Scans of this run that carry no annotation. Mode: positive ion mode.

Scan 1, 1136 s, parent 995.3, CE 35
936.0   100; 639.2   59; 888.4   57; 954.7   44; 562.9   42; 790.1   32; 800.0   31; 501.2   21; 677.8   20; 819.2   9

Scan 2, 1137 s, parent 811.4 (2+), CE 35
736.8   100; 680.2   50; 737.4   31; 1165.5   21; 788.3   20; 680.9   18; 666.2   17; 722.7   15; 793.6   12; 1164.5   10; 789.0   9; 1222.5   9; 1066.5   8; 1166.5   7

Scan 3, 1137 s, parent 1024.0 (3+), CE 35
1454.8   100; 1009.6   88; 970.2   68; 1003.6   58; 964.5   55; 999.5   54; 1000.6   42; 1341.9   41; 971.0   41; 981.2   37; 968.2   37; 1370.8   37; 1006.9   37; 1451.8   36

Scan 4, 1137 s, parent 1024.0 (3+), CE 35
969.8   100; 1008.7   80; 1454.2   64; 1006.3   53; 967.7   48; 1003.3   47; 958.0   47; 963.9   33; 1341.5   31; 1399.1   27; 1369.9   26; 990.1   26; 1445.2   25; 1451.5   24

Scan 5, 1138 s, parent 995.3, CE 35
918.9   100; 959.3   51; 965.6   28; 985.4   15; 982.0   11; 403.1   9

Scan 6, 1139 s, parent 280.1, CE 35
147.1   100; 249.2   2; 165.3   2; 244.1   2

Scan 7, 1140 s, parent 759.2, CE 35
303.1   100; 597.0   31; 435.0   26; 465.1   24; 345.1   17; 489.1   16; 626.8   11; 579.1   10; 506.9   8; 730.2   8; 718.5   8; 625.4   7; 447.1   7; 726.1   6

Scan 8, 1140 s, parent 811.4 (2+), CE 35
736.8   100; 680.2   60; 737.4   34; 1165.6   21; 666.2   18; 681.0   17; 722.8   15; 788.3   14; 1164.7   13; 793.6   13; 728.1   7; 1222.6   6; 1066.4   6; 788.9   6

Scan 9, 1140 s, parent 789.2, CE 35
333.2   100; 627.2   20; 375.1   19; 494.7   14; 762.4   12; 635.1   7; 465.1   7; 758.8   6; 604.7   6; 757.7   6; 269.4   5; 318.2   5; 609.0   4; 703.7   3

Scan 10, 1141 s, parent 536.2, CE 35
177.1   100; 338.5   57; 356.2   49; 195.1   40; 356.9   38; 517.9   26; 527.4   23; 320.8   17; 339.2   16; 355.5   15; 374.2   14; 500.4   14; 501.1   10; 455.0   9

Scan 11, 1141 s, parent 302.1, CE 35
140.2   100; 284.0   67; 205.1   62; 163.1   34; 145.1   21; 188.2   15; 182.2   14; 266.0   13; 127.1   12; 206.2   11; 285.0   8; 257.2   8; 261.0   6; 109.3   5

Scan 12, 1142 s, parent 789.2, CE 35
333.1   100; 465.0   18; 318.1   17; 656.7   12; 375.2   11; 495.0   8; 732.5   6; 627.1   5; 771.6   5; 753.4   3; 477.1   3; 722.8   2; 537.9   2; 657.4   2

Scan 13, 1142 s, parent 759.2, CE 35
303.2   100; 626.9   30; 465.0   28; 597.1   17; 435.2   13; 344.8   10; 345.5   8; 740.5   7; 652.1   6; 579.0   6; 477.0   6; 596.4   5; 607.2   5; 610.2   5

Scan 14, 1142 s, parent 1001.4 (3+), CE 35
984.1   100; 980.8   68; 986.7   64; 952.1   56; 957.9   49; 922.0   42; 1318.3   42; 945.9   39; 978.2   36; 1309.8   32; 984.7   28; 916.5   27; 942.8   23; 1438.0   22

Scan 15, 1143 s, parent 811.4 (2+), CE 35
736.8   100; 680.2   55; 737.5   25; 1165.5   18; 788.3   16; 722.8   16; 666.5   16; 680.9   14; 793.6   9; 1222.6   9; 1164.4   8; 1066.5   8; 789.1   6; 723.5   6

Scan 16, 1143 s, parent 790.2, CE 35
334.2   100; 333.1   96; 658.0   36; 466.1   31; 628.2   21; 318.0   21; 627.4   19; 319.0   18; 465.2   16; 766.0   12; 763.5   11; 495.0   8; 656.7   8; 741.0   8

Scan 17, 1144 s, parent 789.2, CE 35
333.2   100; 318.1   12; 465.1   11; 656.9   11; 375.2   9; 495.2   8; 627.0   7; 477.0   3; 317.1   3; 494.5   2; 656.3   2; 507.0   1; 771.6   1

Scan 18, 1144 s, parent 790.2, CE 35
333.0   100; 334.1   39; 465.1   19; 375.1   16; 318.2   16; 626.9   14; 656.9   11; 658.0   9; 376.2   7; 466.2   7; 494.9   7; 319.2   5; 628.1   5; 478.1   3

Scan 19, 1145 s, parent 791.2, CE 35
333.1   100; 334.1   80; 335.2   69; 658.9   24; 628.5   22; 318.2   19; 319.1   15; 467.1   15; 497.1   13; 320.2   11; 375.2   11; 496.1   10; 747.4   9; 657.9   9

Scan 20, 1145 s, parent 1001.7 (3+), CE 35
983.7   100; 986.4   73; 951.6   62; 957.4   56; 980.5   49; 921.8   43; 916.0   36; 1318.0   32; 945.6   32; 1309.2   24; 909.9   24; 935.0   24; 984.4   23; 902.9   22

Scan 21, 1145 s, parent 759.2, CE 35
303.0   100; 741.0   45; 581.9   33; 369.3   31; 457.2   22; 435.3   21; 626.9   20; 422.8   20; 246.5   16; 502.2   16; 734.6   16; 300.1   15; 529.9   13; 353.4   12

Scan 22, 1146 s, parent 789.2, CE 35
333.1   100; 465.1   20; 318.2   15; 375.1   12; 495.1   11; 657.1   11; 627.1   9; 317.1   3; 345.2   2; 494.4   2; 477.2   2; 656.4   2; 772.8   1; 639.2   1

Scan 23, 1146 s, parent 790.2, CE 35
333.1   100; 375.1   14; 465.1   14; 656.8   14; 318.1   13; 495.0   12; 627.0   9; 334.1   6; 477.0   4; 466.1   3; 317.0   2; 628.0   2; 626.4   2; 656.2   1

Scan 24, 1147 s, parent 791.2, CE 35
333.1   100; 334.1   73; 335.1   57; 629.0   46; 624.3   39; 376.2   30; 659.0   26; 497.1   21; 780.0   20; 320.1   20; 319.0   17; 496.4   17; 467.2   16; 318.2   14

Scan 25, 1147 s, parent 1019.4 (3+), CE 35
1004.7   100; 1002.1   99; 969.8   94; 940.0   79; 975.7   76; 998.7   69; 1345.4   69; 966.3   59; 963.9   59; 989.2   52; 971.6   44; 965.0   43; 994.7   40; 996.3   36

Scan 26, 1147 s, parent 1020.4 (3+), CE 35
976.0   100; 1002.6   92; 1004.9   77; 970.1   67; 940.2   48; 970.8   48; 1345.9   45; 999.1   40; 964.6   39; 995.1   37; 965.7   37; 934.4   33; 1463.7   32; 960.8   30

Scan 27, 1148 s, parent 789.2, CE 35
333.0   100; 318.1   15; 375.1   14; 465.2   13; 656.8   13; 495.1   9; 627.1   8; 317.1   3; 494.5   2; 464.5   2; 477.1   2; 537.1   2

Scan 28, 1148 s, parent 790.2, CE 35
333.1   100; 656.8   14; 318.1   14; 495.1   8; 465.0   7; 627.0   5; 375.1   5; 317.1   2; 477.2   2; 494.5   1

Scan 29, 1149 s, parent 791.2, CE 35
333.2   100; 624.2   96; 335.2   61; 334.1   57; 765.8   35; 628.8   28; 465.0   23; 766.8   23; 496.9   22; 542.7   20; 576.3   20; 462.3   18; 467.1   16; 377.3   14

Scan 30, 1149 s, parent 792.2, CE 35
765.9   100; 624.1   32; 625.3   18; 333.6   16; 759.7   16; 767.1   12; 690.2   11; 737.3   11; 334.2   11; 634.3   11; 754.2   10; 746.9   10; 466.0   10; 606.7   8

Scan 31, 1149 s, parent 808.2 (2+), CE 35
1158.9   100; 642.0   75; 827.1   24; 414.1   10; 576.1   9; 333.2   7; 476.2   6; 633.2   5; 480.2   4; 495.0   4; 742.1   4; 695.2   2; 567.1   2; 1151.0   2

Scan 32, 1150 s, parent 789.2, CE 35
333.1   100; 465.1   15; 656.9   15; 318.1   14; 495.0   13; 375.1   11; 627.0   11; 317.1   3; 477.1   3; 464.5   2

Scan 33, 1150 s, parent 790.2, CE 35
333.1   100; 318.1   13; 656.8   13; 495.0   9; 465.0   7; 375.2   5; 627.1   5; 317.1   2; 477.2   2; 626.5   1

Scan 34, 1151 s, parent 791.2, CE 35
624.3   100; 333.1   47; 335.0   32; 334.2   16; 629.2   15; 652.3   14; 658.7   14; 465.1   13; 467.2   13; 377.2   12; 680.0   11; 614.3   9; 461.9   9; 319.2   7

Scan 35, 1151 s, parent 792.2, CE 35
765.9   100; 624.2   82; 766.7   79; 634.4   45; 625.1   42; 334.1   34; 772.2   32; 770.9   31; 333.4   29; 742.1   26; 462.3   24; 733.2   24; 377.8   22; 629.3   22

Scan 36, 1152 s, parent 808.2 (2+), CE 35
1158.8   100; 642.1   85; 827.0   31; 576.1   12; 414.2   9; 333.1   9; 476.2   8; 633.2   7; 742.1   6; 580.1   4; 495.1   3; 467.1   3; 1026.8   3; 695.1   3

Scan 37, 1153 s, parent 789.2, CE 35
333.1   100; 318.1   16; 656.9   11; 495.1   10; 465.1   9; 627.0   8; 375.2   7; 317.2   3; 477.0   3; 507.2   1

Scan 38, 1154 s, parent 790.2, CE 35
333.1   100; 334.2   61; 466.2   17; 628.0   16; 318.0   14; 374.9   12; 657.6   11; 465.2   10; 319.0   10; 658.3   9; 764.3   8; 772.1   8; 494.6   8; 495.3   7

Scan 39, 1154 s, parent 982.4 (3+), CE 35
965.1   100; 951.8   53; 967.7   51; 1290.1   34; 957.6   33; 903.0   32; 961.7   27; 1289.2   26; 922.3   24; 939.0   21; 1353.9   21; 959.4   21; 948.2   20; 928.2   20

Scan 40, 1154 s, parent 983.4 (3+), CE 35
958.2   100; 965.5   87; 952.3   68; 968.2   66; 946.5   66; 962.3   66; 891.9   35; 903.1   33; 1290.7   31; 897.8   30; 928.3   29; 966.1   29; 1281.7   27; 903.7   26

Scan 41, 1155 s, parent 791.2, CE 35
333.2   100; 765.7   36; 335.1   27; 334.1   27; 758.2   23; 754.2   20; 726.1   16; 684.3   16; 642.1   16; 624.0   14; 775.5   13; 672.1   13; 318.0   13; 746.2   11

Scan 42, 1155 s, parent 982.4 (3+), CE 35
957.9   100; 952.1   74; 962.1   58; 965.1   52; 968.0   44; 965.8   43; 1290.3   38; 1281.3   30; 903.1   29; 1409.8   28; 942.9   28; 946.1   25; 1282.0   25; 1272.7   24

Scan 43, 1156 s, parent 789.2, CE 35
333.1   100; 656.9   14; 318.1   14; 495.0   11; 375.1   8; 465.0   7; 627.0   6; 477.1   3; 317.1   2

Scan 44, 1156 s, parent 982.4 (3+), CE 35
967.2   100; 965.0   92; 961.6   70; 957.3   44; 902.7   42; 1289.3   34; 951.6   30; 958.0   29; 1353.8   29; 897.1   28; 944.8   25; 945.6   25; 1408.8   24; 1325.1   21

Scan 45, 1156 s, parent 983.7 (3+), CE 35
958.2   100; 962.4   81; 968.2   79; 965.4   78; 966.1   70; 952.6   68; 946.7   65; 903.6   51; 959.2   41; 1290.8   40; 898.0   38; 943.1   38; 1290.2   31; 928.7   30

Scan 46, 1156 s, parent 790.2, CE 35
333.0   100; 334.2   91; 772.3   37; 746.9   29; 771.4   25; 628.0   22; 318.0   20; 465.0   19; 594.1   18; 573.2   17; 773.3   16; 376.1   16; 754.5   14; 478.3   14

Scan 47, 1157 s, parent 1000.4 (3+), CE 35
975.9   100; 970.1   80; 986.1   55; 979.9   46; 983.7   44; 985.5   43; 963.8   42; 921.2   42; 961.0   35; 1317.5   34; 964.5   33; 1308.7   32; 1316.8   28; 966.6   27

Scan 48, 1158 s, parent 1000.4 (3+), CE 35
975.5   100; 985.4   59; 983.2   48; 1317.0   41; 979.5   35; 920.9   34; 963.8   27; 962.7   24; 969.7   23; 966.2   21; 1168.1   18; 946.5   18; 933.5   17; 952.3   16

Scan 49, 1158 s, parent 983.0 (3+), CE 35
965.2   100; 967.6   70; 957.7   67; 952.0   63; 946.2   38; 961.6   37; 1290.1   34; 902.9   34; 1289.2   24; 897.3   21; 928.3   18; 1280.8   18; 891.4   17; 962.4   17

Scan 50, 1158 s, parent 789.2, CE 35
333.1   100; 657.0   16; 495.0   14; 318.2   12; 626.8   12; 375.1   8; 465.2   5; 769.8   4; 317.4   3; 766.0   3; 573.4   2; 771.3   2; 673.4   2; 477.0   1

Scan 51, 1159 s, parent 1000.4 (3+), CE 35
983.2   100; 985.5   74; 975.8   62; 921.0   53; 980.0   51; 970.1   46; 1316.8   37; 966.3   30; 964.3   28; 952.6   24; 979.2   23; 946.2   23; 962.9   22; 933.8   21

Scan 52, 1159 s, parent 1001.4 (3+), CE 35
970.4   100; 976.2   92; 986.1   88; 980.3   61; 1317.7   56; 983.4   41; 1419.9   40; 984.0   34; 961.0   32; 964.4   30; 921.7   29; 966.7   27; 945.9   24; 946.9   23

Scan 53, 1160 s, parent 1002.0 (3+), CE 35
976.8   100; 970.8   89; 986.5   89; 984.2   88; 1318.7   42; 965.1   37; 921.9   35; 961.5   31; 1420.1   29; 980.3   28; 952.4   26; 916.1   26; 967.2   25; 981.1   22

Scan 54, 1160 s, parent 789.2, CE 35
333.1   100; 318.1   14; 495.0   11; 627.0   11; 656.7   10; 465.1   6; 375.1   6; 766.5   5; 756.6   5; 763.7   4; 770.6   3; 771.4   3; 317.2   2; 769.8   2

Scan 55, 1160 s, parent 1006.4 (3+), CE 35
985.3   100; 980.9   64; 1352.7   57; 934.1   55; 1308.4   47; 822.9   26; 825.9   26; 1285.9   22; 1262.6   22; 1084.4   21; 970.7   17; 966.1   15; 1292.1   15; 1388.8   15

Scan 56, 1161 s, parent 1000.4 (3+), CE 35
976.0   100; 985.7   86; 970.2   74; 983.6   65; 964.2   44; 946.4   39; 980.3   38; 921.1   29; 966.6   26; 960.9   26; 982.8   23; 915.5   22; 1308.2   22; 940.8   19

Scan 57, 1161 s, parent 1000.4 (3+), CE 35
982.8   100; 985.2   71; 979.4   68; 969.6   68; 963.8   43; 975.3   38; 1308.0   38; 985.8   32; 920.8   24; 1316.4   24; 945.8   24; 915.0   22; 946.6   21; 934.4   20

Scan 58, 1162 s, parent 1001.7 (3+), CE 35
976.3   100; 986.2   84; 970.5   58; 983.8   56; 1317.8   48; 980.6   47; 964.6   45; 921.5   35; 967.0   24; 961.1   23; 977.4   20; 983.2   19; 940.7   18; 946.8   16

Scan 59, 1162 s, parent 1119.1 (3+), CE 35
840.4   100; 1499.3   84; 823.0   41; 1075.8   19; 1812.8   13

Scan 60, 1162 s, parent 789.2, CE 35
333.1   100; 656.6   21; 318.2   15; 495.1   11; 773.4   9; 612.4   8; 771.1   7; 766.4   4; 662.8   4; 726.8   4; 374.9   3; 571.0   3; 627.3   3; 328.2   2

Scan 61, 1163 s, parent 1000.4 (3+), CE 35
975.7   100; 970.0   89; 983.1   58; 979.8   56; 1316.8   41; 985.8   41; 985.2   27; 940.4   25; 964.0   24; 955.0   21; 946.2   21; 915.0   20; 1418.9   20; 1308.2   19

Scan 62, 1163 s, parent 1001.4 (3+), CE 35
976.0   100; 970.3   86; 985.8   81; 983.5   77; 964.4   51; 1317.7   42; 921.5   39; 979.9   31; 960.9   26; 946.5   24; 915.4   23; 966.6   23; 947.3   22; 1308.8   21

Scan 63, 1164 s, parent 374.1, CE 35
195.1   100; 356.2   87; 164.1   25; 309.0   14; 339.3   13; 344.3   13; 357.1   11; 177.2   11; 326.2   11; 332.1   10; 342.2   10; 265.0   9; 360.3   8; 266.1   8

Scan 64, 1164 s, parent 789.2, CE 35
333.2   100; 464.3   15; 627.2   14; 770.1   13; 465.2   12; 656.7   10; 375.1   9; 495.1   9; 317.7   8; 596.2   8; 686.3   7; 612.6   6; 332.5   6; 766.9   6

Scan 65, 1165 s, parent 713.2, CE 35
700.7   100; 592.0   87; 526.2   77; 424.8   51; 695.6   45; 483.2   41; 226.2   27; 496.0   27; 681.1   26; 646.9   25; 463.1   22; 519.4   22; 677.4   16; 578.6   15

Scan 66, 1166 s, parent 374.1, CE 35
195.2   100; 356.4   74; 164.3   30; 355.7   26; 328.2   17; 177.3   13; 346.9   12; 277.2   10; 360.2   10; 259.2   9; 314.2   8; 178.4   8; 301.2   6; 288.9   6

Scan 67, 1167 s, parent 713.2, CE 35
535.3   100; 566.3   80; 628.1   76; 583.4   70; 210.5   62; 695.3   56; 529.4   48; 590.2   40; 641.3   37; 472.5   36; 574.4   33; 551.3   30; 537.4   28; 384.4   26

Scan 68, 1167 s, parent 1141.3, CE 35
1082.6   100; 1083.7   50; 1122.6   49; 1081.7   12; 1123.7   10; 1011.6   7; 1112.9   6; 1038.7   2; 1113.8   2; 880.6   2; 1054.6   1; 1055.6   1; 983.6   1; 782.3   1

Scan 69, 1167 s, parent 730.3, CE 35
596.0   100; 714.6   36; 639.8   35; 557.2   29; 510.1   26; 631.1   24; 568.4   23; 556.2   23; 550.1   16; 463.0   14; 524.3   12; 712.2   12; 384.0   11; 597.1   10

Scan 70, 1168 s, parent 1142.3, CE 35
1083.5   100; 1123.6   41; 1084.6   34; 1124.8   11; 1081.7   5; 1055.3   4; 1056.4   4; 1113.7   3; 915.5   3; 887.3   2; 1106.5   2; 1040.4   2; 981.0   2; 1013.5   1

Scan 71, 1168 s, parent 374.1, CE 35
195.1   100; 356.1   97; 177.3   54; 308.2   32; 292.3   27; 242.3   25; 161.4   23; 343.2   22; 285.6   18; 164.3   17; 338.3   16; 302.2   16; 356.8   16; 360.1   15

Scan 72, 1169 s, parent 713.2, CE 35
676.9   100; 690.8   47; 623.1   36; 697.5   29; 583.4   25; 640.8   22; 682.5   20; 551.1   19; 671.7   18; 284.4   17; 667.6   15; 653.8   14; 533.3   11; 695.2   10

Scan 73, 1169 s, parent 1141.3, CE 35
1082.6   100; 1122.6   46; 1083.6   45; 1123.6   17; 1081.9   10; 1112.7   5; 1011.3   3; 1113.6   3; 784.5   2; 1055.6   2; 1054.5   2; 854.5   2; 983.6   1; 915.2   1

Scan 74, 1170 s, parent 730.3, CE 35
596.3   100; 568.2   92; 609.1   82; 583.3   57; 648.9   48; 634.4   46; 712.6   45; 584.8   43; 670.3   40; 538.2   39; 323.9   37; 680.2   35; 535.8   34; 463.9   33

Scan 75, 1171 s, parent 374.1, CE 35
195.1   100; 177.0   36; 288.0   16; 164.3   14; 268.1   14; 314.1   13; 359.2   11; 356.3   11; 365.0   8; 145.2   7; 351.7   6; 196.2   6; 286.0   5; 329.1   5

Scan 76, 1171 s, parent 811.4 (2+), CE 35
736.8   100; 680.3   61; 737.5   29; 788.4   21; 1165.5   19; 723.1   18; 666.2   15; 794.0   10; 1222.6   8; 1164.5   7; 1166.6   7; 728.1   7; 1066.5   7; 789.2   5

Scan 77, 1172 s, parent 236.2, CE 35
86.2   100; 87.2   14; 166.2   1

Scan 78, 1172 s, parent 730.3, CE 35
712.2   100; 596.2   87; 682.7   57; 686.3   56; 680.3   54; 649.3   45; 568.1   42; 614.2   32; 625.3   30; 535.8   28; 583.3   26; 698.4   24; 657.4   21; 579.7   21

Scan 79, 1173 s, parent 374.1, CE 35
177.2   100; 195.1   90; 164.2   32; 342.2   23; 356.5   19; 268.3   16; 357.3   15; 180.3   12; 210.7   12; 193.2   11; 256.0   10; 313.2   10; 336.7   9; 360.3   8

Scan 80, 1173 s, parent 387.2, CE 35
363.0   100; 297.3   77; 369.4   76; 315.1   74; 368.6   58; 336.0   58; 378.1   54; 346.0   51; 345.2   49; 378.8   49; 207.3   47; 224.7   44; 249.3   40; 291.3   37

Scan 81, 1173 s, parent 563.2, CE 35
534.0   100; 533.2   35; 400.7   23; 476.0   19; 553.3   13; 484.7   12; 441.2   12; 554.0   11; 432.5   11; 474.8   10; 529.4   8; 545.1   8; 485.5   7; 458.8   7

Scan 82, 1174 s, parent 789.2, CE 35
333.2   100; 724.4   38; 698.2   29; 758.3   22; 447.1   21; 763.7   21; 771.7   18; 658.1   16; 656.9   13; 745.5   13; 375.2   13; 692.4   13; 736.8   11; 612.1   9

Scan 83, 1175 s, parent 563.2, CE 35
534.1   100; 533.4   82; 400.3   24; 532.6   20; 554.0   18; 553.3   17; 498.1   15; 476.1   15; 427.5   14; 475.3   13; 534.9   13; 523.0   12; 442.7   12; 536.8   12

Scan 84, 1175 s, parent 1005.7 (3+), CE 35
981.2   100; 991.1   92; 975.3   88; 985.4   83; 988.7   70; 926.6   40; 920.7   36; 969.9   34; 966.0   26; 960.8   25; 968.9   24; 951.7   24; 972.3   22; 1302.9   21

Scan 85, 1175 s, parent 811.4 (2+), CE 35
736.9   100; 680.5   31; 788.5   17; 679.9   16; 722.9   15; 666.2   12; 793.5   9; 1165.5   9; 1164.6   7; 1066.4   7; 1222.5   7; 1166.5   5; 1065.4   4; 728.6   3

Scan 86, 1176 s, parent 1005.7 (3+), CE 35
926.0   100; 990.8   87; 1395.6   64; 945.7   59; 965.7   57; 963.1   55; 1431.2   54; 961.6   53; 1302.4   51; 988.4   48; 969.2   46; 1369.0   46; 920.6   44; 922.1   41

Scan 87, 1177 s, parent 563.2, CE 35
533.5   100; 534.5   78; 531.5   19; 315.1   17; 400.7   16; 541.9   14; 545.3   12; 554.4   9; 544.4   9; 505.3   9; 456.5   8; 475.9   8; 522.7   7; 465.8   7

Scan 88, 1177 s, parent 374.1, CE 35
195.1   100; 177.1   28; 356.0   22; 338.5   11; 364.8   10; 356.9   7; 339.2   6; 212.1   5; 109.2   5; 268.1   4; 314.3   3; 145.1   3; 330.0   3; 180.0   3

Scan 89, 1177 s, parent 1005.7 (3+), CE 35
988.3   100; 981.1   73; 974.7   47; 926.2   45; 962.9   44; 990.7   44; 969.1   43; 991.4   41; 1395.8   41; 965.6   40; 1294.0   38; 1302.2   33; 920.5   32; 956.5   32

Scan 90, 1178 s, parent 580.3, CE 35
368.2   100; 548.2   53; 562.1   45; 367.2   17; 441.1   12; 490.7   12; 563.7   11; 195.2   10; 546.0   9; 481.0   8; 196.2   8; 419.4   8; 417.8   7; 551.4   7

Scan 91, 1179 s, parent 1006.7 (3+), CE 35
991.3   100; 975.8   85; 988.8   81; 969.8   80; 981.4   76; 985.3   65; 979.7   48; 982.5   46; 926.7   43; 966.3   36; 1303.5   32; 963.0   31; 869.7   27; 989.4   26

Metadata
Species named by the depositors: Spinacia oleracea
Instrument: LTQ-FT (Thermo Fisher Scientific)
Sample: tissue: leaf; organism: Spinacia oleracea; cultivar: Wasesaradaakari
Dataset: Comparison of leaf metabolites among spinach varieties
